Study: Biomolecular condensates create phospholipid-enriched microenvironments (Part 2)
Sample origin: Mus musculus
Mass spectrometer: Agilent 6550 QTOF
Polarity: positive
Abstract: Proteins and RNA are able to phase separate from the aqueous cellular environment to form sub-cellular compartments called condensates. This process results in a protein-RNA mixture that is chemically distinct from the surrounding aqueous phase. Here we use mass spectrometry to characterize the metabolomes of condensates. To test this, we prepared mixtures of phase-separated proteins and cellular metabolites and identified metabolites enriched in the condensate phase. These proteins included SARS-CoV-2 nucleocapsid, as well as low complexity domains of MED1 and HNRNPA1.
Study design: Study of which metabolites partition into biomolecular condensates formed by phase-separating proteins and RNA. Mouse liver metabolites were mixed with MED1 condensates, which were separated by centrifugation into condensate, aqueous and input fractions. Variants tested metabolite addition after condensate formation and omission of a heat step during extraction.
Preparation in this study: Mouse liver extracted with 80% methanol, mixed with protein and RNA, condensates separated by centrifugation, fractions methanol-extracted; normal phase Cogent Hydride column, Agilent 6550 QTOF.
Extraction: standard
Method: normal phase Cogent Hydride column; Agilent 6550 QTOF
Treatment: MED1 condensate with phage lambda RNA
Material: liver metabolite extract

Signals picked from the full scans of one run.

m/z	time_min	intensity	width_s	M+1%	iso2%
435.4	0.38	6.2e2	5	-	-
538.5	0.39	1.3e3	22	-	-
347.3	0.39	9.7e2	16	-	-
514.4	0.39	9.4e2	14	-	-
472.4	0.39	9.3e2	22	-	-
694.1	0.39	8.9e2	10	-	-
240.2	0.39	8.6e2	15	-	-
465.4	0.39	7.7e2	19	-	-
275.2	0.39	7.2e2	8	-	-
431.3	0.39	6.6e2	9	-	-
305.2	0.41	9.7e2	10	-	-
440.4	0.42	2.2e3	7	-	-
85.1	0.42	1.2e3	13	-	-
359.3	0.42	9.6e2	6	-	-
419.3	0.42	8.9e2	5	-	-
410.4	0.42	7.9e2	6	-	-
394.4	0.42	7.6e2	10	-	-
497.5	0.42	7.1e2	4	-	-
445.3	0.42	6.7e2	20	-	-
111.1	0.44	3.1e3	6	-	-
209.2	0.44	2.9e3	16	-	-
369.3	0.44	1.8e3	10	-	-
278.2	0.44	9.3e2	13	-	-
447.3	0.44	6.0e2	14	-	-
157.1	0.46	3.4e3	20	-	-
384.4	0.46	2.2e3	17	-	-
323.3	0.46	2.1e3	16	-	-
510.5	0.46	1.3e3	18	-	-
455.4	0.46	1.3e3	14	-	-
169.2	0.46	1.0e3	13	-	-
368.4	0.46	1.0e3	12	-	-
500.4	0.46	8.8e2	14	-	-
192.1	0.46	7.6e2	9	-	-
83.1	0.46	7.5e2	5	-	-
133.1	0.46	7.0e2	9	-	-
214.2	0.47	1.8e3	17	-	-
426.4	0.47	1.3e3	8	-	-
526.5	0.47	9.7e2	12	-	-
483.5	0.47	9.2e2	5	-	-
511.5	0.47	8.7e2	10	-	-
410.4	0.47	7.9e2	6	-	-
784.5	0.47	7.9e2	6	-	-
525.5	0.47	7.5e2	5	-	-
417.3	0.47	7.2e2	15	-	-
537.5	0.47	6.3e2	10	-	-
568.5	0.47	6.1e2	10	-	-
270.2	0.49	1.8e3	8	-	-
374.3	0.49	1.0e3	15	-	-
220.2	0.49	7.6e2	23	-	-
268.2	0.51	7.0e2	9	-	-
141.1	0.53	3.5e3	8	-	-
157.1	0.53	3.0e3	5	-	-
272.3	0.53	1.8e3	7	-	-
496.5	0.53	1.2e3	27	-	-
371.1	0.57	3.9e4	18	-	-
1007.1	0.59	3.8e4	4	-	-
136.1	0.59	3.6e4	17	-	-
363.3	0.59	3.5e4	4	-	-
325.2	0.59	3.4e4	10	-	-
675.1	0.59	3.1e4	5	45	-
400.3	0.59	3.0e4	4	-	-
118.1	0.59	3.0e4	19	-	-
127.1	0.59	2.8e4	8	-	-
302.0	0.59	2.1e4	13	-	-
147.1	0.59	2.1e4	11	-	-
259.1	0.59	1.8e4	13	-	-
167.1	0.59	1.8e4	17	-	-
983.1	0.59	1.2e4	8	-	-
344.0	0.61	3.4e4	6	25	-
330.3	0.61	3.3e4	4	-	-
633.1	0.61	3.3e4	6	-	-
132.1	0.61	3.3e4	23	-	-
353.3	0.61	3.0e4	7	-	-
358.3	0.61	2.9e4	6	-	-
316.2	0.61	2.8e4	7	-	-
377.1	0.61	2.5e4	8	-	-
239.2	0.61	2.5e4	4	-	-
671.1	0.61	2.4e4	8	-	-
414.4	0.61	2.3e4	18	-	-
465.1	0.61	2.3e4	11	-	-
272.2	0.61	2.3e4	15	-	-
634.1	0.61	2.3e4	18	-	-
428.4	0.61	2.2e4	22	-	-
384.0	0.61	2.1e4	15	-	-
251.2	0.61	1.9e4	9	-	-
288.2	0.61	1.8e4	7	-	-
700.0	0.61	1.8e4	8	-	-
406.0	0.61	1.6e4	7	-	-
177.1	0.61	1.5e4	19	-	-
217.1	0.61	1.4e4	11	-	-
249.1	0.61	1.4e4	21	-	-
159.1	0.61	1.3e4	42	-	-
413.3	0.61	1.3e4	6	-	-
353.9	0.61	1.3e4	5	-	-
191.1	0.61	1.2e4	11	-	-
349.0	0.61	1.1e4	3	-	-
205.1	0.61	1.1e4	3	-	-
551.1	0.61	9.4e3	15	-	-
325.3	0.62	3.8e4	5	-	-
342.3	0.62	2.7e4	43	-	-
339.2	0.62	2.2e4	9	-	-
385.3	0.62	2.0e4	18	-	-
242.2	0.62	1.7e4	42	-	-
304.2	0.62	1.6e4	12	-	-
265.1	0.62	1.6e4	30	-	-
269.2	0.62	1.5e4	21	-	-
279.2	0.62	1.5e4	10	-	-
147.1	0.62	1.4e4	40	-	-
368.3	0.62	1.2e4	10	-	-
101.1	0.62	8.5e3	6	-	-
230.2	0.64	2.1e4	42	-	-
173.1	0.64	1.7e4	41	-	-
393.2	0.64	1.2e4	15	-	-
440.4	0.64	1.1e4	7	-	-
273.2	0.66	2.2e4	7	-	-
156.1	0.66	2.1e4	40	-	-
200.1	0.66	1.9e4	42	-	-
168.1	0.66	1.2e4	39	-	-
580.1	0.66	9.7e3	9	-	-
221.1	0.66	9.2e3	6	-	-
173.1	0.66	8.5e3	7	-	-
325.2	0.67	3.4e4	6	-	-
273.2	0.67	2.8e4	41	-	-
202.1	0.67	2.2e4	17	-	-
281.2	0.67	1.8e4	11	-	-
265.2	0.67	1.8e4	7	-	-
255.1	0.67	1.8e4	21	-	-
242.1	0.67	1.3e4	41	-	-
142.1	0.67	1.2e4	42	-	-
186.1	0.67	1.1e4	21	-	-
229.2	0.69	2.6e4	42	-	-
109.1	0.69	2.3e4	14	-	-
400.1	0.69	1.3e4	15	-	-
323.2	0.69	1.2e4	38	-	-
418.1	0.71	2.6e4	20	-	-
304.2	0.71	1.8e4	12	-	-
243.1	0.71	1.7e4	24	-	-
187.1	0.71	1.4e4	41	-	-
151.1	0.71	1.4e4	41	-	-
244.1	0.71	1.3e4	23	-	-
102.1	0.71	9.9e3	19	-	-
353.3	0.72	3.4e4	19	-	-
125.1	0.72	2.6e4	24	-	-
647.1	0.72	2.0e4	18	-	-
444.4	0.72	1.5e4	21	-	-
567.0	0.72	1.5e4	11	-	-
283.2	0.72	1.3e4	41	-	-
316.1	0.72	1.1e4	19	-	-
370.4	0.72	8.8e3	5	-	-
145.1	0.74	2.7e4	42	-	-
272.2	0.74	2.7e4	27	-	-
697.3	0.74	1.3e4	13	-	-
440.4	0.74	1.1e4	5	-	-
221.1	0.74	1.1e4	24	-	-
583.2	0.74	9.5e3	7	-	-
901.2	0.76	3.9e4	17	38	-
199.2	0.76	3.5e4	42	-	-
339.3	0.76	3.4e4	14	-	-
300.3	0.76	3.3e4	23	-	-
328.3	0.76	3.2e4	24	-	-
281.2	0.76	1.8e4	14	-	-
207.1	0.76	1.3e4	41	-	-
207.1	0.76	1.3e4	22	-	-
385.1	0.76	1.1e4	14	-	-
174.1	0.77	1.9e4	40	-	-
279.2	0.77	1.8e4	42	-	-
100.1	0.77	1.4e4	40	-	-
114.1	0.77	1.1e4	20	-	-
286.2	0.79	3.2e4	19	-	-
86.1	0.79	2.7e4	42	-	-
185.2	0.79	2.0e4	42	-	-
189.1	0.79	2.0e4	14	-	-
930.2	0.79	1.9e4	18	-	-
413.4	0.79	1.6e4	15	-	-
426.4	0.79	1.4e4	33	-	-
333.1	0.79	1.2e4	15	-	-
153.1	0.79	1.1e4	16	-	-
334.2	0.79	1.1e4	19	-	-
360.3	0.81	3.1e4	16	-	-
412.4	0.81	1.7e4	43	-	-
323.3	0.81	1.4e4	20	-	-
316.3	0.82	3.1e4	16	-	-
388.3	0.82	3.0e4	17	-	-
302.2	0.82	2.9e4	18	-	-
245.2	0.82	1.5e4	42	-	-
302.2	0.82	1.5e4	22	-	-
467.4	0.82	1.3e4	23	-	-
234.1	0.82	1.1e4	21	-	-
181.1	0.84	3.4e4	18	-	-
386.3	0.84	2.7e4	19	-	-
251.2	0.84	2.2e4	15	-	-
279.2	0.84	1.5e4	11	-	-
386.3	0.84	1.2e4	21	-	-
399.3	0.84	1.2e4	20	-	-
481.5	0.84	1.1e4	15	-	-
332.2	0.85	3.3e4	20	-	-
295.2	0.85	2.3e4	41	-	-
413.4	0.85	1.8e4	4	-	-
297.2	0.85	1.5e4	40	-	-
442.4	0.85	1.4e4	20	-	-
444.4	0.87	1.7e4	14	-	-
544.3	0.87	1.6e4	9	-	-
365.3	0.87	1.3e4	24	-	-
169.1	0.87	1.3e4	42	-	-
323.1	0.87	1.1e4	21	-	-
485.3	0.87	1.1e4	6	-	-
656.3	0.87	1.0e4	15	-	-
402.3	0.89	3.0e4	30	-	-
397.3	0.89	2.5e4	42	-	-
674.3	0.89	2.5e4	9	58	-
689.2	0.89	1.4e4	6	-	-
458.4	0.89	1.4e4	43	-	-
440.3	0.89	1.3e4	11	-	-
348.2	0.89	1.2e4	22	-	-
467.4	0.89	1.1e4	10	-	-
135.1	0.89	1.0e4	17	-	-
303.2	0.89	9.9e3	36	-	-
703.2	0.89	8.4e3	4	-	-
353.3	0.91	3.7e4	28	-	-
247.1	0.91	2.6e4	33	-	-
395.3	0.91	2.2e4	28	-	-
279.2	0.91	1.6e4	4	-	-
138.1	0.91	1.1e4	44	-	-
470.4	0.91	1.1e4	12	-	-
368.3	0.91	9.5e3	27	-	-
386.3	0.92	3.2e4	8	-	-
409.4	0.92	1.9e4	42	-	-
426.4	0.92	1.6e4	11	-	-
632.2	0.92	1.5e4	8	-	-
323.3	0.92	1.5e4	18	-	-
365.3	0.92	1.4e4	22	-	-
380.3	0.92	1.4e4	23	-	-
350.3	0.92	1.2e4	26	-	-
221.2	0.92	1.2e4	22	-	-
695.4	0.92	1.2e4	8	-	-
481.4	0.92	1.1e4	10	-	-
502.3	0.92	1.1e4	5	-	-
418.3	0.92	1.0e4	19	-	-
469.4	0.92	9.2e3	18	-	-
181.1	0.94	3.8e4	23	-	-
316.2	0.94	3.5e4	14	-	-
167.1	0.94	3.3e4	40	-	-
381.3	0.94	3.0e4	43	33	-
259.2	0.94	2.6e4	42	-	-
424.4	0.94	2.2e4	22	-	-
265.2	0.94	2.1e4	22	-	-
425.4	0.94	2.0e4	42	-	-
357.3	0.94	1.8e4	42	-	-
354.2	0.94	1.7e4	43	-	-
467.4	0.94	1.5e4	12	-	-
376.3	0.94	1.4e4	28	-	-
423.4	0.94	1.3e4	42	-	-
495.5	0.94	1.2e4	34	-	-
340.3	0.94	1.2e4	41	-	-
468.4	0.94	1.2e4	30	-	-
437.4	0.94	1.1e4	45	-	-
326.2	0.94	1.1e4	42	-	-
208.1	0.94	9.8e3	25	-	-
484.4	0.94	8.9e3	11	-	-
383.4	0.95	3.8e4	42	26	-
223.2	0.95	3.5e4	30	-	-
367.3	0.95	3.1e4	42	29	-
301.2	0.95	3.1e4	42	32	-
496.4	0.95	3.0e4	6	-	-
253.2	0.95	3.0e4	42	-	-
399.3	0.95	2.4e4	27	-	-
430.4	0.95	2.3e4	43	-	-
510.4	0.95	2.2e4	6	-	-
227.1	0.95	2.2e4	41	-	-
137.1	0.95	2.2e4	38	-	-
153.1	0.95	2.1e4	42	-	-
439.4	0.95	1.9e4	44	43	-
381.4	0.95	1.8e4	42	-	-
349.2	0.95	1.8e4	11	-	-
256.2	0.95	1.7e4	36	-	-
423.4	0.95	1.4e4	42	-	-
441.4	0.95	1.3e4	37	-	-
231.2	0.95	1.1e4	45	-	-
553.3	0.95	1.0e4	4	-	-
331.2	0.95	1.0e4	10	-	-
265.1	0.95	9.9e3	15	-	-
403.3	0.95	9.8e3	27	-	-
247.2	0.95	9.8e3	20	-	-
509.5	0.95	9.5e3	25	-	-
107.1	0.95	9.4e3	25	-	-
379.3	0.95	9.1e3	11	-	-
286.2	0.97	3.9e4	18	-	-
272.2	0.97	3.2e4	22	-	-
253.2	0.97	3.2e4	41	-	-
225.2	0.97	3.0e4	41	27	-
95.1	0.97	3.0e4	41	-	-
468.4	0.97	2.8e4	10	38	-
237.2	0.97	2.7e4	43	-	-
397.4	0.97	2.7e4	42	-	-
411.4	0.97	2.5e4	42	-	-
179.1	0.97	2.2e4	41	-	-
554.5	0.97	2.2e4	4	-	-
343.2	0.97	1.9e4	31	-	-
284.2	0.97	1.8e4	41	-	-
453.4	0.97	1.6e4	40	-	-
362.2	0.97	1.5e4	28	-	-
429.2	0.97	1.5e4	8	-	-
320.2	0.97	1.5e4	37	-	-
348.2	0.97	1.4e4	10	-	-
440.4	0.97	1.3e4	26	-	-
390.3	0.97	1.2e4	39	-	-
277.2	0.97	1.2e4	18	-	-
373.3	0.97	1.1e4	24	-	-
163.1	0.97	1.1e4	26	-	-
261.2	0.97	8.6e3	9	-	-
377.2	0.99	3.2e4	7	-	-
526.4	0.99	3.1e4	30	-	-
267.2	0.99	2.9e4	41	-	-
496.4	0.99	2.8e4	14	-	-
540.4	0.99	2.7e4	7	-	-
582.3	0.99	2.6e4	5	-	-
109.1	0.99	2.5e4	16	-	-
434.2	0.99	2.5e4	7	-	-
512.4	0.99	2.5e4	8	-	-
251.2	0.99	2.3e4	10	-	-
584.5	0.99	2.3e4	5	-	-
329.2	0.99	2.3e4	28	-	-
518.3	0.99	2.2e4	7	-	-
566.3	0.99	1.8e4	6	-	-
427.4	0.99	1.8e4	27	-	-
270.2	0.99	1.7e4	30	-	-
309.2	0.99	1.6e4	42	-	-
139.1	0.99	1.6e4	42	-	-
253.1	0.99	1.6e4	43	-	-
267.2	0.99	1.5e4	42	-	-
290.2	0.99	1.5e4	40	-	-
151.1	0.99	1.5e4	34	-	-
431.2	0.99	1.4e4	4	-	-
365.3	0.99	1.4e4	33	-	-
125.1	0.99	1.2e4	42	-	-
223.1	0.99	1.2e4	35	-	-
115.1	0.99	1.2e4	35	-	-
372.3	0.99	1.2e4	13	-	-
249.2	0.99	9.8e3	23	-	-
903.4	1.00	3.1e4	10	57	-
570.5	1.00	2.5e4	28	-	-
361.2	1.00	2.4e4	9	-	-
556.4	1.00	2.0e4	13	-	-
614.5	1.00	1.6e4	39	-	-
375.3	1.00	1.6e4	19	-	-
600.5	1.00	1.5e4	4	-	-
323.3	1.00	1.5e4	22	-	-
524.4	1.00	1.2e4	7	-	-
337.2	1.00	1.2e4	41	-	-
498.3	1.02	3.6e4	9	-	-
209.2	1.02	3.6e4	41	-	-
480.3	1.02	2.7e4	6	45	-
466.4	1.02	2.1e4	10	-	-
139.1	1.02	2.0e4	41	-	-
193.1	1.02	1.8e4	41	-	-
334.2	1.02	1.4e4	26	-	-
165.1	1.02	1.2e4	42	-	-
235.2	1.02	1.1e4	31	-	-
417.3	1.02	1.1e4	10	-	-
177.1	1.02	9.1e3	21	-	-
401.3	1.02	8.9e3	24	-	-
393.4	1.02	8.5e3	12	-	-
399.3	1.04	2.0e4	4	-	-
315.2	1.05	2.5e4	41	-	-
650.1	1.05	1.0e4	9	-	-
379.2	1.07	2.9e4	10	33	-
351.2	1.07	2.5e4	42	-	-
901.2	1.07	2.1e4	8	-	-
482.4	1.07	1.9e4	31	-	-
433.2	1.07	1.7e4	40	-	-
610.1	1.07	1.4e4	8	-	-
460.3	1.07	1.1e4	20	-	-
187.1	1.07	1.1e4	12	-	-
214.2	1.07	1.1e4	42	-	-
515.3	1.09	2.8e4	6	-	-
342.2	1.09	1.3e4	42	-	-
201.2	1.09	1.2e4	25	-	-
375.3	1.09	1.1e4	17	-	-
135.1	1.09	1.1e4	12	-	-
173.1	1.09	9.2e3	25	-	-
647.1	1.09	8.1e3	4	-	-
332.2	1.10	3.9e4	23	-	-
388.3	1.10	3.7e4	18	-	-
273.2	1.10	3.1e4	34	-	-
189.1	1.10	2.2e4	12	-	-
256.2	1.10	2.1e4	9	-	-
183.1	1.10	1.7e4	42	-	-
295.2	1.10	1.5e4	40	-	-
166.1	1.10	1.4e4	42	-	-
531.3	1.12	3.6e4	8	-	-
369.3	1.12	3.5e4	42	-	-
258.2	1.12	3.0e4	41	-	-
416.2	1.12	3.0e4	41	-	-
202.1	1.12	2.7e4	10	-	-
384.3	1.12	2.6e4	42	-	-
414.4	1.12	2.5e4	25	-	-
416.3	1.12	2.5e4	44	-	-
399.3	1.12	2.3e4	8	43	-
905.5	1.12	2.2e4	6	64	-
213.1	1.12	2.0e4	41	-	-
